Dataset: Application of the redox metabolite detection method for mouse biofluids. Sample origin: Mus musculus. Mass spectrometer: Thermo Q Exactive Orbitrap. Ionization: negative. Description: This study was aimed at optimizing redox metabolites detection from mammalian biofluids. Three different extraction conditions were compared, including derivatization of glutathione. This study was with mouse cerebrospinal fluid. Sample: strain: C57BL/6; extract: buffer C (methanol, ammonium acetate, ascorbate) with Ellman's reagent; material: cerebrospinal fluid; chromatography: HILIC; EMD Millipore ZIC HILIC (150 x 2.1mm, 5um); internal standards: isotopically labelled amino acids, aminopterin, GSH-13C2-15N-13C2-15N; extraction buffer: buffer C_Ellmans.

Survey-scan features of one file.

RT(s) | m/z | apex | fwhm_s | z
1221 | 175.034 | 6.2e5 | 15 | -
1221 | 204.924 | 3.0e5 | 17 | -
1221 | 244.917 | 2.6e5 | 8 | -
1221 | 115.082 | 2.3e5 | 6 | -
1221 | 76.974 | 1.2e5 | 12 | -
1221 | 111.014 | 1.1e5 | 5 | -
1221 | 90.976 | 1.1e5 | 5 | -
1221 | 220.898 | 9.9e4 | 8 | -
1221 | 198.014 | 9.8e4 | 15 | -
1221 | 325.200 | 6.6e4 | 11 | -
1221 | 94.981 | 6.2e4 | 12 | -
1222 | 72.973 | 1.0e5 | 5 | -
1222 | 87.049 | 9.9e4 | 17 | -
1222 | 101.028 | 9.4e4 | 5 | -
1222 | 116.933 | 8.5e4 | 9 | -
1222 | 88.007 | 6.0e4 | 6 | -
1224 | 91.024 | 6.3e5 | 6 | 1
1224 | 100.988 | 4.2e5 | 6 | -
1224 | 143.111 | 4.0e5 | 6 | -
1224 | 116.962 | 3.2e5 | 6 | -
1224 | 89.026 | 2.1e5 | 6 | -
1224 | 135.033 | 1.9e5 | 6 | -
1224 | 228.939 | 1.6e5 | 9 | -
1224 | 165.044 | 1.6e5 | 6 | -
1224 | 129.022 | 1.2e5 | 6 | -
1225 | 220.191 | 1.8e5 | 3 | -
1227 | 91.025 | 6.1e5 | 5 | 1
1227 | 89.027 | 2.3e5 | 5 | -
1227 | 220.895 | 1.8e5 | 7 | -
1227 | 105.023 | 7.7e4 | 5 | -
1227 | 394.961 | 6.7e4 | 2 | -
1227 | 219.166 | 6.5e4 | 6 | -
1227 | 382.833 | 6.5e4 | 8 | -
1228 | 100.989 | 3.7e5 | 6 | -
1228 | 204.921 | 3.4e5 | 8 | -
1228 | 94.995 | 3.3e5 | 5 | -
1228 | 244.914 | 2.4e5 | 12 | -
1228 | 135.035 | 2.3e5 | 6 | -
1228 | 165.047 | 2.0e5 | 8 | -
1228 | 310.887 | 1.4e5 | 11 | -
